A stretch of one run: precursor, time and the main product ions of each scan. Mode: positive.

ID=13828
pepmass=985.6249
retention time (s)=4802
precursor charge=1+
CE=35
450.4031;22.2
451.4136;20.6
468.3298;69.7
469.3585;78.6
470.4421;10.1
482.4200;7.4
483.5027;2.1
500.4074;20.7
501.4923;34.4
502.4070;3.6
518.3777;77.1
519.3514;100.0
520.3397;12.9
532.2543;5.6
533.4934;5.4
571.4084;5.5
572.2405;8.5
621.2025;7.9
622.3940;14.5
623.2973;2.5
927.4393;8.6
968.3859;2.9

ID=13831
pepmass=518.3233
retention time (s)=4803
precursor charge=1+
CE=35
184.0096;14.1
185.1303;3.3
501.3832;100.0
502.3882;22.2

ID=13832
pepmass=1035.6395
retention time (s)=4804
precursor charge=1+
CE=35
500.4285;31.2
501.3999;30.2
502.5432;3.6
518.3813;92.5
519.3803;100.0
520.4146;12.7
532.4860;4.6
533.5292;7.6
621.2681;7.9
622.2833;12.0
623.4630;2.2
977.5702;3.2
1018.5503;1.4

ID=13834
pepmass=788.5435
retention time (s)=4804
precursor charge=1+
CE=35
454.1252;1.3
602.7672;12.2
603.5805;100.0
667.3177;1.3
690.2837;1.5
702.1873;1.2
704.3159;1.1
771.5109;1.3

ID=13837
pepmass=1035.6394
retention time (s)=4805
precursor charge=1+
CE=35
500.3759;29.3
501.3640;32.5
502.4957;11.1
518.3307;81.3
519.3754;100.0
520.3555;33.8
532.3556;4.5
533.3232;7.2
534.5312;2.8
621.2584;7.8
622.3678;12.3
623.2899;3.6
978.1240;1.3
978.8516;2.8
1018.2805;1.1

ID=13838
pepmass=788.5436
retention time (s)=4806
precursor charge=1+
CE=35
602.9268;9.1
603.6028;100.0
755.2866;3.0
762.7377;2.6

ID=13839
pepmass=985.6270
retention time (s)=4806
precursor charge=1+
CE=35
450.2984;20.8
451.5118;27.5
452.4149;2.2
468.3228;60.0
469.3798;69.2
470.3690;10.6
482.4506;2.3
483.4358;4.3
500.3956;24.1
501.3970;21.0
502.4094;4.8
518.3777;70.0
519.3510;100.0
520.3685;19.8
532.3650;4.7
533.3904;8.8
571.2858;7.2
572.3240;8.4
621.3068;3.6
622.3188;7.2
927.3861;4.9
968.9412;1.7

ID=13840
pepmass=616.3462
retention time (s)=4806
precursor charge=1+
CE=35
313.3547;1.1
454.2227;1.4
514.4172;5.1
515.4571;4.1
520.4548;1.2
532.3221;58.3
533.3336;26.8
562.3265;9.9
563.2499;4.9
580.2544;43.7
581.3488;17.2
598.2641;100.0
599.2669;41.9

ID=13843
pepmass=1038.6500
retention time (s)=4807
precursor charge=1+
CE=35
500.3896;21.3
501.4281;30.9
502.5129;33.8
503.4308;7.0
518.3992;69.7
519.3590;100.0
520.3807;84.0
521.4574;31.3
532.6890;5.0
533.3744;4.1
534.2886;5.9
535.3082;1.8
621.4863;6.9
622.4313;10.1
623.3549;7.6
624.4282;6.9
645.0645;3.0
675.7665;3.1
950.0627;1.4
979.2957;5.1
985.3831;2.9
986.5994;1.4

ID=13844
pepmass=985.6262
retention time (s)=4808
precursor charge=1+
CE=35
450.3506;18.5
451.4126;20.1
452.4921;2.8
468.3536;64.9
469.3230;59.1
470.3357;8.9
482.4481;5.0
483.4390;5.1
500.5194;21.5
501.4771;23.3
502.3985;7.2
518.3785;74.1
519.3836;100.0
520.4307;25.1
533.5548;4.9
571.2949;5.4
572.2791;11.6
573.1744;2.7
621.4873;8.6
622.4293;10.7
623.2551;2.1
968.5121;2.9

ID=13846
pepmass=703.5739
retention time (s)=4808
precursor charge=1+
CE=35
365.2447;5.7
375.1907;14.2
393.2947;3.6
493.4755;6.3
504.8110;3.3
505.6038;5.2
519.3034;2.7
521.3513;2.9
561.8419;8.7
563.6068;3.3
564.4852;11.1
628.2491;6.3
655.9966;10.5
679.3494;20.9
685.6000;8.5
686.5220;97.0
687.5721;100.0

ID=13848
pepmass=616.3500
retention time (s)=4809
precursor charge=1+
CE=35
454.1910;1.3
514.3430;10.3
532.2896;76.3
562.3664;12.4
580.2632;42.1
598.3256;100.0

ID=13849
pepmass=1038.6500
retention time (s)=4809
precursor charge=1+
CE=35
500.4675;18.1
501.4340;34.8
502.4626;22.6
503.3985;8.7
518.3800;57.9
519.3601;100.0
520.4087;75.0
521.4070;20.7
532.6447;1.8
533.4127;7.9
534.4390;4.6
621.7501;4.7
622.3710;8.3
623.4183;13.0
624.2232;2.6
645.0876;2.2
695.2100;1.7
977.7413;1.2
978.7844;4.4
979.7683;2.3
986.5762;1.4
1019.6257;1.3

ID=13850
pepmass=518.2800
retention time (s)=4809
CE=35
184.0793;15.5
500.3600;100.0

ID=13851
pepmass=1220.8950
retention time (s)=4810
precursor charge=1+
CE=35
500.4021;34.4
517.7900;3.3
518.4600;78.5
532.3145;14.1
541.3964;1.4
626.6700;1.7
685.1071;1.9
685.7334;2.1
692.4871;1.7
700.7266;11.4
701.3895;86.3
703.4017;100.0
747.1959;1.3
755.4102;1.7
778.1642;7.7
806.5746;9.3
878.0494;2.0
890.0013;1.2
978.2195;3.2
1043.4208;1.6
1090.0608;7.8
1161.9814;1.3

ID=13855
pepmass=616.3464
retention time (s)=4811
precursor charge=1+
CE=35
220.0121;1.0
313.3103;1.1
454.3225;1.4
514.4549;7.6
520.3215;1.5
532.2634;72.6
544.3614;1.2
562.2206;13.1
580.2222;46.7
598.2451;100.0

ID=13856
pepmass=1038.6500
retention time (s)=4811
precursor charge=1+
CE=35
442.2751;1.2
500.3973;17.9
501.4059;26.6
502.4348;24.5
503.4498;7.1
518.4351;57.0
519.4879;100.0
520.4515;71.2
521.5128;23.3
532.3514;3.9
533.3616;5.4
534.5983;4.0
621.3375;5.1
622.3031;6.3
623.3229;9.4
624.3319;2.7
978.6816;4.3
979.6292;1.2
1019.8298;2.0

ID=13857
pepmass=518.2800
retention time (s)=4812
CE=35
183.9802;16.2
500.3865;100.0

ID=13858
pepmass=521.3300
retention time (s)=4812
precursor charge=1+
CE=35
183.9113;10.7
184.9726;5.7
186.0316;5.6
364.6713;2.4
419.2040;1.2
468.2145;1.0
500.7056;3.0
501.5031;9.3
502.4307;34.2
503.3957;100.0
504.0493;1.3

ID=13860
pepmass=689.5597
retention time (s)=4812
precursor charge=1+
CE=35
278.0921;1.4
341.2184;1.0
506.9565;2.3
527.3387;2.9
559.4046;1.3
568.2983;1.6
612.4820;8.5
656.4379;1.2
661.2689;1.2
671.5405;100.0

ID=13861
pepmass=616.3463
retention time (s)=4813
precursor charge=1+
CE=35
304.2607;1.3
454.2162;1.9
514.3817;6.3
532.2764;67.0
544.2969;1.9
562.3117;13.5
580.3068;41.6
598.2927;100.0

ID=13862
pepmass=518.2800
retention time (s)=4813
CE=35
183.9801;15.5
500.3948;100.0

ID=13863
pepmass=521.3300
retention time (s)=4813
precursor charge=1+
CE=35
184.0669;10.5
185.1077;4.7
186.0767;6.7
187.1413;2.3
501.5459;10.3
502.5757;31.3
503.4752;100.0

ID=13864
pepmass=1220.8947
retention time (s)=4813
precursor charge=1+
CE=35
390.8454;3.2
500.3575;27.3
518.2583;55.3
518.9287;1.3
532.6373;3.4
533.5294;3.9
642.7854;2.6
685.8624;4.4
701.3258;100.0
702.1214;1.6
703.4542;98.8
704.1163;5.9
767.0470;2.4
806.6262;12.0
812.4064;2.9
978.3131;3.3
1076.5938;3.9
1089.9390;9.6
1104.1589;1.7
1137.7334;4.9
1160.9979;4.1
1202.4364;8.1

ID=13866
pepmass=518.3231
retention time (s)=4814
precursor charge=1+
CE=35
184.1051;18.2
500.3767;100.0
501.4936;26.1

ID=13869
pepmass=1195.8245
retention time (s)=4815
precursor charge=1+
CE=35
490.4539;1.6
500.4265;17.4
518.4318;47.8
532.5140;5.5
676.3214;1.6
677.5033;4.4
678.5327;100.0
692.4874;8.7
693.1354;2.0
701.3234;5.7
781.3370;18.7
1088.4513;1.0
1093.5051;1.2
1136.6267;6.4
1177.7727;1.1

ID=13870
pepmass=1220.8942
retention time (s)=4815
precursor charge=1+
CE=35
463.1130;5.1
500.4481;28.1
518.3538;65.0
532.0667;5.9
532.7625;2.8
617.7666;3.2
621.2020;1.8
642.5090;1.9
701.3419;100.0
703.3843;99.5
806.5782;22.4
867.8170;2.8
875.9043;1.9
878.0543;3.0
890.2419;5.7
961.6360;4.3
978.5402;4.0
979.2653;1.7
990.1790;8.8
1090.2184;6.0
1161.5825;2.6
1202.6608;1.6

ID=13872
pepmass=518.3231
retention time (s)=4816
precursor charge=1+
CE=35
184.0989;21.4
185.0928;1.3
500.3886;100.0
501.4908;34.4

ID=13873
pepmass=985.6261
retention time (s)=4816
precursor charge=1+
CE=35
441.1937;1.3
450.3691;20.8
468.3843;70.1
482.3956;7.5
500.3958;29.8
518.3572;100.0
532.4421;7.4
571.3217;8.1
621.2382;9.3
926.4935;5.6

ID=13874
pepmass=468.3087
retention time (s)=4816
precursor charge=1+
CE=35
184.0098;21.1
450.4428;100.0

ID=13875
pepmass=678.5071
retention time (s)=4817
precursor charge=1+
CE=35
349.1340;10.4
365.3270;6.3
422.3521;7.8
440.4018;11.5
447.3964;13.7
450.1196;27.8
450.8147;10.7
468.5570;19.7
496.1309;100.0
500.9055;41.1
537.1868;5.6
537.8043;10.8
538.7534;13.7
571.7154;9.3
572.6313;52.4
594.6098;10.0
621.8774;21.0
659.5462;18.2
661.5089;9.3

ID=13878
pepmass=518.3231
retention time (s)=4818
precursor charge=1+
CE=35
184.0205;16.5
500.3552;100.0
500.9593;1.3

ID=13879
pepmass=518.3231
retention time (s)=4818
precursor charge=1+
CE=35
183.9991;20.3
500.3975;100.0
501.4638;39.8

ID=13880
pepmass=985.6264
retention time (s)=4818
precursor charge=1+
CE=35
391.4324;1.3
450.3956;29.3
468.2942;75.2
482.4516;6.1
500.4257;30.3
518.3151;100.0
532.3628;7.0
571.2133;7.8
621.2870;8.6
926.7798;2.3

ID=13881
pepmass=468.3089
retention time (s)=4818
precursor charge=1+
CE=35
184.0851;19.5
450.4427;100.0

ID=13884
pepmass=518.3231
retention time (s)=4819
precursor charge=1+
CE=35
184.0459;12.4
500.3809;100.0

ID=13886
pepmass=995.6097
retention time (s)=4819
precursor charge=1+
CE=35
346.1527;42.8
384.1873;62.9
491.3082;22.3
836.5077;100.0

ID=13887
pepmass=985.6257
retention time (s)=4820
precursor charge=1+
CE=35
330.0175;2.2
391.3420;1.0
426.7279;1.6
441.2313;2.4
450.3404;30.4
468.4747;53.9
482.3235;3.4
482.9963;1.6
500.4152;26.7
518.4258;100.0
532.4706;4.4
571.3951;5.7
621.3577;3.7
926.6206;2.1

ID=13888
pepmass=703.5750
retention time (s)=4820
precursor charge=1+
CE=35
365.2739;1.3
447.4847;2.8
476.7019;2.2
563.4133;1.6
685.5074;100.0
686.5267;39.9

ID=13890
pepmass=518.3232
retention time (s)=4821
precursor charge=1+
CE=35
184.0489;16.5
500.3751;100.0

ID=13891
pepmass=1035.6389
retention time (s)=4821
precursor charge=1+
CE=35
441.4234;1.1
500.4514;32.5
518.3677;100.0
532.3799;7.1
621.2552;10.9
976.5847;1.4

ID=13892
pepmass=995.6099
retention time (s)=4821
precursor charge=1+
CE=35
518.0557;100.0
866.6943;37.3
971.8987;30.9

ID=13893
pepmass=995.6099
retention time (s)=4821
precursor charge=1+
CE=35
312.9933;46.8
484.7809;32.4
518.9961;100.0
595.6151;40.7
891.1685;34.3
977.4990;21.2
978.8131;51.2

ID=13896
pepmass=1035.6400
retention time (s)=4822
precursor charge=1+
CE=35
500.3834;29.2
518.3893;100.0
532.5120;4.8
621.3784;10.5
976.6310;1.5

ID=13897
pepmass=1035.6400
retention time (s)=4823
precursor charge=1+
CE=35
500.3872;31.8
501.4401;3.7
518.3627;100.0
519.4576;9.5
532.4023;6.9
621.2534;10.8
622.4048;1.3
976.5479;1.7

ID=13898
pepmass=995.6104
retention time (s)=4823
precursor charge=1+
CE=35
320.5869;40.5
414.9457;53.8
934.4347;100.0

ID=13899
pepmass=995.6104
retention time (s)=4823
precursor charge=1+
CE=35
358.3948;39.2
454.1838;28.9
535.3212;35.2
670.8710;100.0
672.5967;63.1
712.6774;15.1
830.9879;26.4
898.8723;16.7
964.3357;83.0
979.8149;47.5

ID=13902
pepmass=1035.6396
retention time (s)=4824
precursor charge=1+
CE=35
500.3821;32.4
518.3370;100.0
532.4269;5.6
621.3796;7.8
976.6447;1.8
1017.3831;1.3

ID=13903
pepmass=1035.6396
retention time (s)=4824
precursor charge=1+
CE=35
441.3422;1.5
500.4102;36.6
501.4393;10.6
518.3496;100.0
519.3668;28.7
532.3956;7.8
533.4476;2.2
621.2819;12.3
622.4010;3.2
976.4835;1.7
977.7078;1.6

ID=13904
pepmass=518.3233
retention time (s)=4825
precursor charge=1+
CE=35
184.0264;20.5
184.9942;5.3
186.0920;2.0
501.3646;100.0
502.4684;70.2

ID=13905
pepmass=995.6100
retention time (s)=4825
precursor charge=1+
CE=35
518.4662;19.8
519.3610;56.3
672.5680;100.0
934.9620;41.8
979.5950;31.5

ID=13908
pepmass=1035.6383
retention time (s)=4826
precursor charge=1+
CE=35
500.3924;26.6
501.4589;8.2
518.3451;100.0
519.4823;21.6
532.3422;6.6
533.5043;1.9
621.3038;9.3
622.3484;3.1
976.7600;1.7
977.7261;1.3

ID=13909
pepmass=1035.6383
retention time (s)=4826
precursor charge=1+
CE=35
500.3564;24.6
501.4170;33.1
502.4516;11.7
518.4199;92.1
519.3877;100.0
520.4540;36.4
532.4508;6.9
533.4562;10.1
621.3259;6.6
622.3262;10.5
623.3333;5.8
977.7444;1.7
978.5906;3.0

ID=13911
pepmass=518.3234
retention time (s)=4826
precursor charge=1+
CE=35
184.1100;10.3
185.1071;4.5
186.0924;2.7
500.4267;8.1
501.5477;17.5
502.4983;100.0

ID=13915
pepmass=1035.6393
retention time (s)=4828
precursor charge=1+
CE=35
441.3395;1.2
500.4185;25.1
501.4128;31.3
502.4478;14.5
518.3572;78.9
519.3940;100.0
520.3467;58.2
532.3676;6.3
533.4633;7.5
534.4196;2.1
621.1936;4.3
622.3185;10.0
623.3318;8.6
977.5120;2.4
978.6892;3.4
1019.6331;1.5

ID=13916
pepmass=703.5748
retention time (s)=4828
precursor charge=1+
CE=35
343.3747;2.8
364.2827;14.9
391.2382;1.6
502.7006;2.7
561.7264;1.5
562.4917;2.9
577.1213;2.5
577.7249;2.3
626.6551;5.4
644.6430;2.9
684.9542;18.6
685.5802;100.0

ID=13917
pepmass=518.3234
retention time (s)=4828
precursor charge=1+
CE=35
184.0891;8.9
185.0063;4.3
185.9655;3.1
500.4734;3.5
502.3604;100.0

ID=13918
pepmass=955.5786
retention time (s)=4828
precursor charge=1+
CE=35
337.3418;14.5
338.3641;13.9
460.2357;22.7
461.2379;17.4
478.2647;100.0
479.2097;69.6
519.2294;9.7
620.3667;1.5
670.2974;5.6
825.6461;1.9
938.1384;5.5

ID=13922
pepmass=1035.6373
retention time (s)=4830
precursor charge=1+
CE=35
441.0986;1.9
500.3164;38.7
501.4194;47.2
502.5086;12.1
518.3619;88.3
519.3894;100.0
520.4168;35.0
532.3428;5.7
533.4720;6.8
534.4319;2.6
603.6200;1.6
621.2521;4.6
622.3049;12.9
623.3877;6.2
977.6672;3.9
1018.5295;1.8
1019.3533;1.3

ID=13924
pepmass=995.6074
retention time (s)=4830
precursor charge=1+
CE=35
354.2995;1.4
462.3763;56.4
480.2489;82.8
500.3159;35.5
518.4163;100.0
519.3079;4.4
529.3972;9.9
583.2626;9.0
621.2538;14.8
845.0834;6.0
875.0627;3.6
935.4193;2.8
936.6954;4.4
980.0437;6.5

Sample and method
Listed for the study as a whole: food metagenome, blank sample
Mass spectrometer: LTQ-FT (Thermo Fisher Scientific)
This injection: organism: food metagenome; food: Bread
Study: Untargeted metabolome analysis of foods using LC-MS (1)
